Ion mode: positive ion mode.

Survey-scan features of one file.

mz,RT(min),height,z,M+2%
142.006,2.50,4.0e1,-,-
100.075,2.51,4.7e1,-,-
142.991,2.53,1.2e2,-,-
147.933,2.54,5.2e1,-,-
382.832,2.55,4.5e1,-,-
186.966,2.56,1.5e2,-,-
113.963,2.56,1.2e2,-,-
383.840,2.56,4.4e1,-,-
382.171,2.56,3.9e1,-,-
117.101,2.58,5.3e1,-,-
177.052,2.59,4.1e1,-,-
256.041,2.60,3.9e1,-,-
384.836,2.60,3.8e1,-,-
297.080,2.60,5.5e1,1,-
429.124,2.61,5.7e1,-,-
154.966,2.63,8.8e1,-,-
128.951,2.63,6.9e1,-,-
114.959,2.64,6.4e1,-,-
386.837,2.65,3.7e1,-,-
383.839,2.65,3.7e1,-,-
380.841,2.66,3.9e1,-,-
182.959,2.68,6.6e1,-,-
137.963,2.68,6.1e1,-,-
281.049,2.68,3.5e1,-,-
178.990,2.70,4.7e1,-,-
130.966,2.71,5.9e1,-,-
186.967,2.72,1.5e2,-,-
149.931,2.74,5.8e1,-,-
147.931,2.75,5.1e1,-,-
355.108,2.80,1.3e2,-,-
319.125,2.80,1.2e2,-,-
192.140,2.80,1.0e2,-,-
536.012,2.80,5.4e1,-,-
226.524,2.80,4.8e1,-,-
100.961,2.80,3.7e1,-,-
178.988,2.81,4.8e1,-,-
111.015,2.81,4.0e1,-,-
140.951,2.82,8.6e1,-,-
147.934,2.82,5.9e1,-,-
384.833,2.82,4.1e1,-,-
